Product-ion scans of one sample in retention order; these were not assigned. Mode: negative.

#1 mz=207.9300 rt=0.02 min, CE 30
n|mz|Height
1|147.598|1.000

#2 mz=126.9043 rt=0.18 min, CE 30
n|mz|Height
1|126.906|1.000

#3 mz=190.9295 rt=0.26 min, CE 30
n|mz|Height
1|165.611|1.000

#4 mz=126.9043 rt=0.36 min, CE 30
n|mz|Height
1|126.905|1.000

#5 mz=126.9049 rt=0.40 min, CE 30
n|mz|Height
1|126.905|1.000

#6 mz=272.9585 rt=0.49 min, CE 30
n|mz|Height
1|114.989|1.000

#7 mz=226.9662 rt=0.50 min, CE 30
n|mz|Height
1|167.078|0.445
2|114.987|1.000

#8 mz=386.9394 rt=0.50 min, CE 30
n|mz|Height
1|272.958|0.030
2|158.978|1.000
3|130.983|0.029
4|114.988|0.488

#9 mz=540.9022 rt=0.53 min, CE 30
n|mz|Height
1|426.915|0.519
2|244.964|0.413
3|200.971|0.379
4|158.979|0.597
5|114.988|1.000

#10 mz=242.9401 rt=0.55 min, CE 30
n|mz|Height
1|130.984|0.136
2|114.988|1.000

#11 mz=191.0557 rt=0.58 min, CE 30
n|mz|Height
1|191.054|1.000
2|108.021|0.839

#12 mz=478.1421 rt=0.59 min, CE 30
n|mz|Height
1|162.939|0.800
2|135.920|1.000

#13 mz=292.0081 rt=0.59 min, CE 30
n|mz|Height
1|191.056|1.000
2|173.045|0.041
3|127.040|0.083
4|115.038|0.026
5|111.045|0.042

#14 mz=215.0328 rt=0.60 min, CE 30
n|mz|Height
1|184.611|1.000

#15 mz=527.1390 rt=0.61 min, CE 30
n|mz|Height
1|185.394|0.028
2|185.023|1.000
3|152.996|0.038
4|110.985|0.180

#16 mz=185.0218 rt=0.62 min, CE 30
n|mz|Height
1|110.985|1.000

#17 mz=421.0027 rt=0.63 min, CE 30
n|mz|Height
1|191.056|0.691
2|191.019|0.724
3|111.008|1.000

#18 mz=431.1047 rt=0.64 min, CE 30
n|mz|Height
1|191.055|1.000

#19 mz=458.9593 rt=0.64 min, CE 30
n|mz|Height
1|191.056|0.106
2|191.020|1.000
3|129.019|0.119
4|111.008|0.995

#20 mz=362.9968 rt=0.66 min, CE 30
n|mz|Height
1|191.019|0.195
2|133.013|0.138
3|111.008|1.000

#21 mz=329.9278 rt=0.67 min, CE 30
n|mz|Height
1|167.051|0.435
2|124.964|1.000

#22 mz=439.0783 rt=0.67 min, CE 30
n|mz|Height
1|110.674|1.000

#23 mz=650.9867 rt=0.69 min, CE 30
n|mz|Height
1|458.958|0.067
2|191.019|1.000
3|111.007|0.077

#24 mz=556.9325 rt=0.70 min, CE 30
n|mz|Height
1|191.020|1.000
2|111.008|0.274

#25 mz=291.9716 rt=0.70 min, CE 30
n|mz|Height
1|191.056|0.277
2|111.008|1.000

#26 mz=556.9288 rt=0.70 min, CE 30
n|mz|Height
1|191.020|1.000
2|111.008|0.404

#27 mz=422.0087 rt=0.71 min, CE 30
n|mz|Height
1|192.022|0.186
2|191.019|0.515
3|129.019|0.190
4|112.012|0.654
5|111.009|1.000

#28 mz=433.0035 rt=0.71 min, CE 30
n|mz|Height
1|191.021|0.535
2|111.009|1.000

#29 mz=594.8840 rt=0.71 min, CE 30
n|mz|Height
1|191.019|1.000
2|111.008|0.644
3|109.407|0.149

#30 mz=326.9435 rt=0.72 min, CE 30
n|mz|Height
1|111.008|1.000

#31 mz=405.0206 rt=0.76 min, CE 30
n|mz|Height
1|229.057|0.131
2|196.995|1.000
3|191.020|0.279
4|168.999|0.583
5|167.021|0.184
6|125.009|0.915
7|111.008|0.553
8|109.985|0.112

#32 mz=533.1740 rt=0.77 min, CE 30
n|mz|Height
1|191.056|1.000

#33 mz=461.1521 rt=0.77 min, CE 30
n|mz|Height
1|191.019|1.000

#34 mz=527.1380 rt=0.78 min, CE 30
n|mz|Height
1|185.022|1.000
2|110.984|0.132

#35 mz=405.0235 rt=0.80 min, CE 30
n|mz|Height
1|196.995|0.939
2|191.021|0.561
3|168.999|0.716
4|167.019|0.317
5|125.009|1.000
6|111.010|0.842

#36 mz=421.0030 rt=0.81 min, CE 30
n|mz|Height
1|191.054|0.102
2|191.019|0.249
3|129.021|0.095
4|111.008|1.000

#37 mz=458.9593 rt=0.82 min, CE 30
n|mz|Height
1|191.020|0.542
2|111.007|1.000

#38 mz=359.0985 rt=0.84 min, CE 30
n|mz|Height
1|135.044|1.000

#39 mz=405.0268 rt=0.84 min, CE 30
n|mz|Height
1|196.993|0.633
2|191.021|0.512
3|125.009|0.597
4|111.008|1.000

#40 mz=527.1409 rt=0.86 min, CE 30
n|mz|Height
1|185.022|1.000

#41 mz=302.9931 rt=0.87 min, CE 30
n|mz|Height
1|111.007|1.000

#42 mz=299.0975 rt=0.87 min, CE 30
n|mz|Height
1|126.905|1.000

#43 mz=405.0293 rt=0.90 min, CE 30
n|mz|Height
1|125.011|0.291
2|111.009|1.000

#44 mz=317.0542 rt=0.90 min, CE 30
n|mz|Height
1|317.052|1.000
2|152.985|0.702

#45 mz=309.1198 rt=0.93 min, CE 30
n|mz|Height
1|216.089|1.000
2|174.425|0.857

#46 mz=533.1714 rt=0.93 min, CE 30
n|mz|Height
1|191.056|1.000

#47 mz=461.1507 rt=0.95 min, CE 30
n|mz|Height
1|415.150|1.000

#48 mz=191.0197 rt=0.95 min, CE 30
n|mz|Height
1|111.008|1.000

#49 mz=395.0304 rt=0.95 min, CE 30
n|mz|Height
1|153.020|1.000

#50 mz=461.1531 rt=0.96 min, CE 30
n|mz|Height
1|415.145|1.000

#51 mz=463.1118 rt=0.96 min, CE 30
n|mz|Height
1|463.109|0.479
2|168.005|1.000

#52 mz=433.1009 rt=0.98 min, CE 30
n|mz|Height
1|169.013|0.392
2|168.007|1.000

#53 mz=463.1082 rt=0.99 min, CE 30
n|mz|Height
1|463.108|0.207
2|168.006|1.000

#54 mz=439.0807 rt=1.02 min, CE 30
n|mz|Height
1|171.401|0.590
2|137.910|1.000

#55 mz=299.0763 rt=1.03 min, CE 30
n|mz|Height
1|126.905|1.000

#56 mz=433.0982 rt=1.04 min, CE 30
n|mz|Height
1|433.101|0.302
2|168.006|1.000
3|125.023|0.216

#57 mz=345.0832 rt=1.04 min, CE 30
n|mz|Height
1|137.024|1.000

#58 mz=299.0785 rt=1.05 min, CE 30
n|mz|Height
1|126.903|1.000

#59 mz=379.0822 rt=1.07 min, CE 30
n|mz|Height
1|317.108|1.000

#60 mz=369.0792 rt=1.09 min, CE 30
n|mz|Height
1|135.044|1.000

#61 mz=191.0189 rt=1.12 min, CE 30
n|mz|Height
1|111.010|1.000
2|109.030|0.468

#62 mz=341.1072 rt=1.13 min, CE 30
n|mz|Height
1|161.023|1.000
2|135.046|0.238
3|133.029|0.271

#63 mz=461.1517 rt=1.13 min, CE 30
n|mz|Height
1|415.148|1.000

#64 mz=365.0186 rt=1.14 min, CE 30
n|mz|Height
1|210.990|1.000

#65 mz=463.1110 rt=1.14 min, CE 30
n|mz|Height
1|463.112|0.421
2|438.223|0.082
3|168.006|1.000
4|149.995|0.316

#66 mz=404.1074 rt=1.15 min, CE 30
n|mz|Height
1|135.045|1.000

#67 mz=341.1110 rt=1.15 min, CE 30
n|mz|Height
1|179.036|0.281
2|177.055|0.335
3|161.024|1.000
4|135.046|0.447
5|133.030|0.220

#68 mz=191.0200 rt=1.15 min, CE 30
n|mz|Height
1|111.007|1.000

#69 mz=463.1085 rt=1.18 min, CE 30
n|mz|Height
1|463.112|0.377
2|168.006|1.000
3|125.025|0.129

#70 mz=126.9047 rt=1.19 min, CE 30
n|mz|Height
1|126.905|1.000

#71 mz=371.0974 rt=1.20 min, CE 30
n|mz|Height
1|173.045|1.000

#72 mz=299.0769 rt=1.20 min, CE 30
n|mz|Height
1|293.988|0.339
2|126.905|1.000

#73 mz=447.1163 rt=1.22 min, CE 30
n|mz|Height
1|152.010|1.000

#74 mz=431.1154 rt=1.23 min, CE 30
n|mz|Height
1|137.025|1.000

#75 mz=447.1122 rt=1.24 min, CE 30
n|mz|Height
1|447.117|0.456
2|152.012|1.000

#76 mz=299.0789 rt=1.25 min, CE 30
n|mz|Height
1|137.023|0.765
2|126.905|1.000

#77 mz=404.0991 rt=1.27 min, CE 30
n|mz|Height
1|270.790|1.000

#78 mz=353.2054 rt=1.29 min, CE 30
n|mz|Height
1|191.133|0.028
2|191.056|1.000
3|179.035|0.388
4|173.044|0.031
5|161.024|0.036
6|135.111|0.021
7|135.045|0.912
8|134.037|0.136
9|127.040|0.035
10|107.051|0.024

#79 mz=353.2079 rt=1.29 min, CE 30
n|mz|Height
1|191.143|0.056
2|191.056|1.000
3|179.034|0.359
4|173.044|0.037
5|161.024|0.026
6|155.034|0.023
7|135.045|0.824
8|134.037|0.111

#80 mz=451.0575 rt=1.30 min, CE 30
n|mz|Height
1|191.055|1.000

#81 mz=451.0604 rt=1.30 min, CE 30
n|mz|Height
1|266.086|0.336
2|191.056|1.000

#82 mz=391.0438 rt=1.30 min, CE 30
n|mz|Height
1|216.992|1.000
2|135.043|0.438

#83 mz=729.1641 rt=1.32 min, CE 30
n|mz|Height
1|375.072|1.000

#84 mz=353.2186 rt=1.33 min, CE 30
n|mz|Height
1|191.134|0.030
2|191.056|1.000
3|179.035|0.339
4|173.045|0.039
5|161.024|0.025
6|135.119|0.028
7|135.045|0.749
8|134.037|0.091
9|127.040|0.030
10|111.044|0.021

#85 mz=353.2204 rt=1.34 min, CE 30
n|mz|Height
1|191.131|0.020
2|191.056|1.000
3|179.035|0.372
4|173.045|0.031
5|161.024|0.041
6|135.045|0.825
7|134.037|0.083
8|127.040|0.039
9|111.044|0.025
10|107.050|0.023

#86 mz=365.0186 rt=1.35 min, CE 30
n|mz|Height
1|210.989|1.000

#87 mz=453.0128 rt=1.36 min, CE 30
n|mz|Height
1|246.992|1.000

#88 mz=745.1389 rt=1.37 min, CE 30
n|mz|Height
1|391.045|1.000
2|375.070|0.380
3|353.086|0.119

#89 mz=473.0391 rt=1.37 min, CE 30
n|mz|Height
1|375.067|0.407
2|201.017|0.293
3|191.059|1.000
4|179.034|0.667

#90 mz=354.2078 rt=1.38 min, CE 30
n|mz|Height
1|192.060|0.627
2|191.056|1.000
3|180.038|0.319
4|179.035|0.199
5|174.048|0.051
6|155.036|0.031
7|136.048|0.628
8|135.044|0.629
9|134.036|0.091
10|111.045|0.032

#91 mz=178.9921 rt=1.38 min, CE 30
n|mz|Height
1|135.045|1.000

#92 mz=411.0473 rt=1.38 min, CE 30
n|mz|Height
1|375.067|0.642
2|201.017|1.000
3|179.033|0.638
4|135.045|0.446

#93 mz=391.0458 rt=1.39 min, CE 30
n|mz|Height
1|216.991|1.000
2|173.004|0.199
3|109.501|0.094

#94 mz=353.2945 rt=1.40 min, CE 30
n|mz|Height
1|191.136|0.037
2|191.056|1.000
3|179.035|0.337
4|173.045|0.044
5|161.024|0.038
6|135.045|0.830
7|134.037|0.104
8|127.039|0.042
9|111.045|0.040
10|107.050|0.027

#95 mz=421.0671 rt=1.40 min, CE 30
n|mz|Height
1|375.067|1.000
2|259.032|0.167
3|201.016|0.476
4|179.036|0.406
5|173.046|0.103
6|157.026|0.107
7|135.045|0.146
8|134.037|0.103

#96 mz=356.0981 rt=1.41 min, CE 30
n|mz|Height
1|193.060|1.000
2|180.036|0.537

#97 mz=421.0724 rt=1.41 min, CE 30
n|mz|Height
1|375.070|1.000
2|201.017|0.709
3|179.035|0.493
4|157.028|0.061

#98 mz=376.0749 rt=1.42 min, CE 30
n|mz|Height
1|202.021|1.000
2|201.016|0.821
3|179.036|0.505

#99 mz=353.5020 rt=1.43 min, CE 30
n|mz|Height
1|192.061|0.047
2|191.056|0.840
3|180.036|0.034
4|179.035|0.234
5|173.046|0.028
6|136.048|0.059
7|135.045|1.000
8|134.037|0.055
9|127.040|0.039

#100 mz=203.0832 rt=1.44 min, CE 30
n|mz|Height
1|116.050|1.000

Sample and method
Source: Ipomoea batatas
Instrument: Shimadzu LCMS-9030
Extract: 80% methanol
Material: leaves
Strain: Blesbok
Method: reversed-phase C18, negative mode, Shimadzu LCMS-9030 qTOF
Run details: number: 4
Title: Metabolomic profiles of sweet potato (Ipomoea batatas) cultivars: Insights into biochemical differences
